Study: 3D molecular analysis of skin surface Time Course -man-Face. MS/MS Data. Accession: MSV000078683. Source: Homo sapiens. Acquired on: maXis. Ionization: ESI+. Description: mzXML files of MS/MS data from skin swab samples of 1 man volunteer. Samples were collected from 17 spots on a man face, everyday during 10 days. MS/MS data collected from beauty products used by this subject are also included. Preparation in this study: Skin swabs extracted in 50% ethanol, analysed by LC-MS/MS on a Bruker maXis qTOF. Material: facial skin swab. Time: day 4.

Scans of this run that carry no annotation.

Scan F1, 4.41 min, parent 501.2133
153.100 100
361.200 92
303.151 87
498.178 82
339.916 81
459.093 81
249.102 74
361.873 73
444.255 73
468.148 73
190.136 71
250.196 69
391.090 69
485.295 69
246.067 68
314.927 68
337.925 68
393.878 68
492.791 68
337.243 66
147.041 65
415.278 63

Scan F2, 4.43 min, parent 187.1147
127.106 100
126.049 85
163.845 83
153.024 75
125.092 71
131.122 69
141.092 65
176.992 65
161.972 60
185.109 55
167.140 54
134.942 42
129.896 38
95.969 9

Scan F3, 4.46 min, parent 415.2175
129.106 100
413.322 97
340.130 93
377.920 80
132.079 75
168.977 73
280.241 73
109.103 70
413.267 70
271.157 68
372.242 68
397.226 68
253.193 67
107.084 65
161.092 65
223.146 65
244.008 65
280.121 65
312.087 65
289.181 63
381.192 63
148.984 62

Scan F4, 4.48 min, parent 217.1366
199.139 100
153.091 73
125.096 60
135.080 41
164.097 36
171.142 34
212.214 34
101.094 34
215.092 33
215.133 33
172.101 29
200.136 29
208.965 29
130.003 16
177.084 15
199.182 8
131.097 7

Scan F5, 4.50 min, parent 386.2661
256.188 100
173.097 92
136.081 91
361.207 91
162.114 77
308.140 77
355.439 77
161.107 75
189.113 75
223.134 75
282.240 72
340.126 72
370.220 72
250.155 68
137.070 64
239.120 64
153.063 60
331.127 60
195.094 58
197.109 58
265.250 58
384.201 51

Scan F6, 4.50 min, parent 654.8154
337.921 100
339.909 38
338.925 26
207.133 25
357.145 22
234.941 21
125.094 20
283.103 20
341.928 20
532.223 20
526.134 19
652.369 19
429.001 19
571.510 19
220.047 18
289.109 18
307.100 18
579.839 18
338.112 17
457.542 17
622.299 17
455.140 17

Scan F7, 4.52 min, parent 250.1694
228.067 100
207.099 96
229.095 94
187.083 92
233.110 87
231.176 83
106.040 81
159.123 81
179.066 72
137.077 68
248.123 64
245.098 57
152.024 47
190.120 43
121.032 32
246.308 25
247.979 17

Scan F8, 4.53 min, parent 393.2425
184.073 100
391.234 91
225.059 81
135.120 75
365.176 74
311.223 71
147.119 67
390.273 67
266.136 65
383.185 65
237.109 64
110.066 62
249.174 62
335.109 62
349.235 59
289.096 55
207.108 54
289.167 52
225.122 51
278.223 51
207.217 48
329.193 48

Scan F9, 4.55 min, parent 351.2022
206.991 100
349.197 93
255.094 81
285.184 71
299.059 71
332.266 71
341.225 69
261.037 67
295.141 67
301.176 64
182.145 62
349.350 60
137.050 59
145.098 57
198.066 55
317.054 55
275.692 48
341.964 47
328.175 40
268.046 28
212.766 24

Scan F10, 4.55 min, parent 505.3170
461.930 100
124.046 76
503.262 71
383.083 63
238.804 62
474.371 62
296.151 60
258.155 59
287.238 59
503.296 59
348.209 56
411.326 56
485.301 56
281.092 54
331.193 54
268.189 53
457.297 53
467.254 53
502.801 53
223.034 51
411.693 51
489.310 51

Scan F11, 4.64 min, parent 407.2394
139.049 100
405.221 61
110.068 55
286.237 55
387.247 53
349.182 52
107.084 51
151.046 51
101.060 48
405.282 48
227.226 45
251.132 45
371.236 45
301.676 44
367.083 44
356.021 43
293.163 42
381.068 42
323.186 42
165.085 41
259.175 41
325.178 41

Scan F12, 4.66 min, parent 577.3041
174.005 100
321.211 93
131.884 88
575.327 88
319.148 80
335.951 78
503.274 78
307.250 77
339.268 75
532.118 75
559.314 75
225.113 73
275.160 73
331.229 73
351.220 73
208.080 72
250.177 72
252.971 70
372.172 70
542.303 68
167.166 65
401.164 65

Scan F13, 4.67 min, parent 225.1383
206.083 100
209.160 90
109.099 88
223.202 88
207.139 73
143.995 67
159.045 65
85.058 61
212.116 61
186.028 55
195.113 51

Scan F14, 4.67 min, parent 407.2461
407.252 100
391.249 47
227.124 46
389.282 46
299.093 43
328.665 43
405.171 42
139.056 40
211.146 40
346.413 40
404.239 39
184.946 38
317.192 38
330.143 35
301.279 35
395.693 35
311.195 32
313.213 32
391.208 31
405.245 30
281.101 27
373.094 27

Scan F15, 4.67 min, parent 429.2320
171.103 100
120.090 98
138.104 96
427.218 94
221.147 92
371.259 90
358.244 83
389.219 83
427.266 77
383.207 75
429.238 75
128.950 73
132.841 73
332.193 73
369.168 73
123.039 71
402.157 71
427.091 71
228.136 69
290.115 65
411.264 65
338.165 60

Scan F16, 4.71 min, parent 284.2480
266.249 100
173.118 64
121.097 46
201.204 45
225.146 45
282.147 45
129.942 43
243.228 42
239.256 38
258.247 37
265.263 31
205.196 30
263.148 21
248.242 13

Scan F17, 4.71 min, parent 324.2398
302.060 100
254.118 83
167.104 81
307.268 81
184.024 73
300.347 70
165.080 68
304.289 68
127.036 65
147.078 65
218.750 63
226.782 62
123.039 59
265.250 57
284.039 54
245.184 52
239.123 49
148.838 48
282.177 48
322.204 44
267.267 38
303.044 37

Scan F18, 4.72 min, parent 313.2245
277.214 100
278.236 67
295.223 58
293.209 55
91.052 45
132.088 42
169.122 41
129.052 40
311.110 38
248.245 37
275.199 36
136.072 34
254.058 34
149.132 34
169.073 34
217.929 32
258.218 32
271.271 31
252.209 29
267.241 28
119.082 27
291.157 27

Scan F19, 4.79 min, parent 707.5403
366.280 100
365.280 67
240.232 63
262.219 50
126.053 46
682.353 43
203.137 42
299.747 42
704.935 42
651.592 38
387.262 37
427.136 37
433.262 36
233.062 35
272.275 35
459.768 35
205.085 34
487.126 34
158.965 33
357.134 33
599.353 33
681.314 33

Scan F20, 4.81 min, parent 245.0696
224.149 100
96.096 98
160.121 92
105.071 90
190.045 90
205.119 88
149.100 76
227.160 71
135.058 67
206.129 59
243.228 59

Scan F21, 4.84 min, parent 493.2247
491.296 100
471.908 90
162.094 89
250.886 83
391.264 83
411.269 81
467.934 71
215.188 67
444.176 65
477.280 64
491.242 62
490.202 60
490.343 60
241.042 57
109.101 56
305.182 54
331.218 54
469.188 54
295.189 52
323.218 51
456.271 51
261.945 48

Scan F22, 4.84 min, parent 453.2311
171.103 100
405.237 100
129.074 94
421.307 89
243.117 87
248.104 87
451.261 87
405.165 85
392.284 79
429.282 79
107.061 77
231.131 77
413.273 77
279.083 73
283.167 73
130.171 69
273.146 65
444.793 65
157.086 63
223.125 63
438.923 62
261.845 60

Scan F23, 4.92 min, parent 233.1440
225.157 100
171.139 95
122.105 88
230.961 67
231.115 60
83.920 45

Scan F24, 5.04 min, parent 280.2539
121.106 100
111.123 96
101.060 92
167.076 87
211.042 85
219.095 85
193.970 83
250.244 81
197.017 74
167.104 72
147.108 70
263.235 70
91.970 60
263.193 60
123.068 55
278.186 49
153.123 19

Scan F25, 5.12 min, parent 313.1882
311.216 100
95.086 51
100.024 47
276.217 47
106.044 47
135.115 47
285.742 47
246.805 45
243.933 44
126.132 43
225.794 43
265.254 41
311.270 41
209.210 41
133.106 40
261.929 40
123.079 39
185.112 38
214.141 38
293.209 38
298.273 38
310.279 38

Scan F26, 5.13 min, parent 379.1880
171.141 100
133.103 55
293.113 55
267.163 45
377.204 45
377.235 40
272.223 39
337.024 39
376.690 39
376.195 38
283.184 37
299.238 37
356.191 37
345.203 35
337.211 34
135.115 33
209.118 33
377.309 31
265.137 30
312.196 30
315.104 29
341.203 29

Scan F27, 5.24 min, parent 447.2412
445.242 100
400.167 67
445.734 66
264.095 50
444.240 50
188.113 49
144.062 47
335.324 47
410.220 47
112.082 46
387.177 46
193.083 44
397.307 44
401.173 43
441.935 43
151.021 42
185.098 42
377.227 42
135.053 41
219.174 41
163.071 40
416.236 40

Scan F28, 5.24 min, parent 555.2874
537.965 100
362.912 89
171.147 87
546.762 87
190.125 86
508.777 84
508.171 77
383.255 74
183.107 73
552.820 71
369.226 69
537.342 69
352.213 66
395.207 66
403.736 66
436.234 63
145.103 61
423.164 61
484.280 61
553.308 61
369.169 58
522.243 58

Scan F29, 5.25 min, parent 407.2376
356.724 100
97.067 93
400.308 90
346.106 85
154.062 80
361.234 80
404.228 80
153.026 68
385.209 68
270.983 67
140.968 65
189.108 65
195.038 63
257.947 63
296.250 63
339.136 62
405.251 62
191.133 60
211.936 60
389.228 60
95.088 58
387.051 58

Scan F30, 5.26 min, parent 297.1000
142.936 100
280.266 87
219.219 78
254.097 67
295.196 66
263.206 63
295.151 56
275.292 54
155.104 53
209.812 52
210.961 52
183.911 51
295.229 51
159.121 48
203.186 48
224.985 48
239.157 47
257.257 47
141.070 44
143.110 44
128.867 43
239.228 42

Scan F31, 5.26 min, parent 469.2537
467.258 100
338.158 39
300.096 36
294.185 33
137.133 32
275.122 30
154.144 29
321.186 29
329.197 29
338.264 28
267.150 27
379.062 27
315.274 25
266.179 24
302.320 24
184.081 24
171.142 23
413.253 23
466.274 23
259.163 22
261.144 22
293.175 22

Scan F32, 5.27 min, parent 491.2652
489.275 100
230.085 48
489.106 45
447.248 38
181.093 36
488.278 36
296.195 35
288.937 33
216.182 31
279.189 29
333.214 26
177.101 25
419.284 25
489.762 25
434.258 24
177.005 23
433.677 23
453.338 21
205.151 21
425.899 21
473.353 20
401.228 20

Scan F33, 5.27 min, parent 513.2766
511.271 100
307.153 48
510.800 47
438.190 46
329.157 41
511.337 39
457.092 38
247.155 37
155.102 36
171.138 36
183.065 34
334.144 33
479.204 33
169.161 33
269.178 33
225.104 32
316.127 31
425.160 31
294.936 29
298.168 29
421.205 28
393.701 28

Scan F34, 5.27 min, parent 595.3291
352.284 100
556.012 96
117.088 81
492.289 80
117.069 78
129.106 77
563.343 77
131.004 75
577.303 75
443.699 71
268.131 65
495.943 64
263.083 62
350.255 62
592.327 61
267.092 59
456.675 59
256.112 58
279.239 58
348.172 58
569.662 58
312.271 57

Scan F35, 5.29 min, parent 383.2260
381.266 100
311.195 32
366.230 32
322.861 28
381.215 26
211.065 23
331.146 23
163.026 23
122.977 21
188.961 20
249.184 20
271.160 20
344.025 19
313.210 16
331.222 16
264.257 13
314.074 12
379.272 11
269.214 9
116.091 8

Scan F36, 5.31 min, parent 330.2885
294.278 100
330.293 37
312.284 33
270.194 21
273.032 18
312.116 16
267.248 16
105.071 15
203.109 15
211.201 14
275.894 14
313.291 14
108.079 14
278.216 14
120.081 13
296.284 13
315.271 13
94.061 13
157.086 13
241.286 13
271.166 13
264.269 12

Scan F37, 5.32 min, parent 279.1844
277.180 100
237.106 89
233.120 80
105.067 77
222.116 77
272.161 71
277.218 71
245.148 70
239.142 68
277.112 61
277.147 46
219.227 37
235.882 37

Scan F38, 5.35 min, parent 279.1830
277.181 100
239.168 78
228.178 47
245.116 46
119.091 41
103.057 40
277.125 39
222.181 36
91.054 33
277.254 28
241.181 23
239.198 12
143.995 5
259.881 5

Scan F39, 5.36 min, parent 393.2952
313.235 100
208.974 68
291.248 60
369.126 59
209.966 58
390.796 58
126.049 57
311.216 57
351.347 54
365.853 53
391.202 53
222.089 52
335.303 52
311.129 49
230.109 48
130.005 47
352.826 47
379.690 47
336.298 46
240.143 44
286.035 44
207.942 43

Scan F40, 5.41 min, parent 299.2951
268.264 100
123.116 46
283.268 41
119.084 40
258.247 38
137.089 37
243.204 36
238.259 35
242.152 35
143.968 33
218.062 33
267.863 33
124.105 32
259.175 32
257.242 31
127.108 30
255.189 30
280.261 30
281.225 29
283.117 27
297.687 26
168.946 24

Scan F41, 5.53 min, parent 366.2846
156.931 100
307.980 92
349.703 90
364.199 90
177.952 82
311.111 82
321.196 80
360.146 80
347.210 78
95.084 76
343.120 73
116.993 69
323.111 69
364.142 67
274.833 65
319.145 65
364.244 65
333.224 63
306.111 61
274.223 57
300.144 57
363.223 55

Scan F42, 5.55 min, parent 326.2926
123.081 100
268.265 70
308.295 54
281.255 48
267.268 47
307.188 47
105.071 45
213.149 44
311.130 44
291.219 40
310.307 35
285.288 34
206.138 33
324.404 31
309.292 29
275.154 26
286.277 24
324.253 21
264.043 16
265.247 9

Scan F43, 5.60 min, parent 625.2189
337.104 100
338.105 31
107.092 29
599.918 27
562.020 25
311.124 22
293.219 22
312.121 21
171.095 19
198.136 19
322.267 19
251.931 19
361.219 19
402.852 19
621.837 19
622.346 18
338.311 17
623.327 17
263.128 17
123.116 16
227.130 16
563.361 16

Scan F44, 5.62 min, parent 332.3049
330.298 100
314.306 86
313.136 54
315.309 53
191.230 52
125.134 50
106.032 48
292.119 48
106.054 47
132.952 47
203.177 47
330.186 47
215.109 46
200.959 43
109.951 41
158.013 41
92.942 40
149.064 40
105.034 38
315.185 38
275.153 37
279.269 36

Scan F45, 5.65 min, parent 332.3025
330.301 100
198.125 60
295.182 52
78.020 51
269.259 50
282.973 50
224.102 45
202.129 43
314.306 43
284.150 40
211.111 37
140.119 36
240.236 24
275.153 22
327.887 16
265.121 12
128.928 6

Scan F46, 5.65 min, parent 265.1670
141.127 100
132.090 91
221.123 91
146.974 88
263.121 81
122.087 79
159.113 72
248.198 72
263.163 72
126.064 69
190.218 69
79.906 57
247.246 53
170.156 43
263.248 40
250.946 9

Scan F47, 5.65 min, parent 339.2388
337.109 100
337.241 51
162.998 37
328.695 33
215.104 33
273.189 32
316.137 32
250.190 29
296.123 27
200.150 26
275.262 25
293.205 25
106.048 25
128.063 23
265.140 20
300.168 20
337.306 20
247.115 20
298.130 19
237.183 18
292.204 18
337.193 18

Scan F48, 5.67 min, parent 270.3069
222.137 100
229.217 94
131.093 92
268.199 90
240.227 88
193.189 77
233.239 77
155.012 71
198.055 67
251.205 67
179.144 65
255.227 60
235.213 52
235.237 23

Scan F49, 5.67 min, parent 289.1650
139.011 100
273.212 96
241.175 88
287.195 88
251.085 86
287.225 78
179.138 75
107.088 73
270.276 69
204.086 61
253.751 45
249.146 41
220.949 18

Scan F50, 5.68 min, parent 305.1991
277.161 100
259.102 75
149.013 65
114.054 62
222.220 59
249.225 56
303.192 55
274.942 51
113.059 48
170.105 46
135.153 45
247.227 32

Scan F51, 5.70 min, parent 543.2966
481.944 100
540.304 93
541.297 90
275.170 86
397.978 79
278.263 75
273.206 68
447.219 68
520.276 68
541.447 64
248.039 61
165.165 60
399.285 60
429.262 60
404.256 58
111.043 56
119.087 56
199.169 56
225.110 54
133.087 53
524.333 53
498.237 51

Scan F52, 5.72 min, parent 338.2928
336.167 100
121.102 81
299.173 80
305.245 80
261.186 78
321.200 78
327.214 75
295.230 67
336.223 67
322.264 66
314.134 64
335.197 59
301.176 56
222.134 53
287.161 50
303.720 48
319.202 48
334.221 48
264.024 47
281.209 45
317.175 45
279.183 41

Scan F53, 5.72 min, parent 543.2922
541.325 100
540.300 80
465.235 78
447.228 71
230.935 64
289.107 64
337.200 62
393.192 62
362.871 61
519.940 61
225.071 59
234.899 59
279.193 59
444.303 59
347.211 58
522.981 58
540.813 58
189.977 54
269.701 54
277.215 54
488.294 54
326.929 51

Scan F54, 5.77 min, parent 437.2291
435.300 100
415.214 92
199.208 84
197.104 82
406.913 77
199.171 76
263.151 74
369.092 74
432.183 73
111.966 71
158.100 71
313.055 71
315.186 68
435.211 68
133.087 66
108.087 63
434.859 63
418.265 61
156.179 60
200.178 60
244.123 60
277.181 60

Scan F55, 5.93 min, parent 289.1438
233.092 100
287.188 15
234.101 13
178.165 13
85.032 13
274.873 10
135.827 10
269.207 9
153.022 9
177.019 8
113.093 8
165.132 8
234.136 7
243.890 5
286.769 4

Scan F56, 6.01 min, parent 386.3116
282.286 100
166.955 93
368.973 93
327.253 85
284.854 80
333.286 80
339.172 76
148.122 75
231.203 68
349.063 68
161.095 66
305.140 66
291.884 63
247.020 61
138.102 59
349.145 54
301.117 53
384.329 53
336.710 51
317.199 49
120.868 47
257.074 39

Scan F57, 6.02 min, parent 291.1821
233.085 100
145.103 93
217.119 81
201.942 75
232.109 63
77.876 57
277.217 57
219.106 56
273.183 54
249.143 53
272.210 47
289.214 46
163.130 44
239.160 43
287.012 40
232.173 37
275.206 32
289.148 28
135.083 19
209.121 18

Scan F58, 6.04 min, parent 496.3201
475.976 100
236.144 84
475.932 75
184.077 74
184.135 72
392.174 71
225.176 67
415.303 65
476.775 65
490.316 65
185.076 61
378.210 61
411.996 61
231.052 59
464.256 59
104.108 58
417.276 58
452.059 57
452.220 57
494.300 57
273.008 55
377.165 54

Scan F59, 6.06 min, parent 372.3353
268.267 100
355.338 64
356.213 64
133.062 61
356.750 59
370.348 58
199.134 55
336.338 52
355.222 49
293.287 47
336.330 47
239.173 46
282.279 46
189.020 41
218.267 41
275.258 41
291.306 41
330.183 38
354.264 38
293.219 36
297.237 36
321.239 36

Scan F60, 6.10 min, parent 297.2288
237.226 100
257.158 96
295.202 86
219.212 82
279.236 80
257.253 73
109.101 71
257.122 69
295.216 69
271.153 65
295.144 65
155.104 63
282.053 61
244.294 59
277.221 59
225.092 57
231.213 57
282.147 25
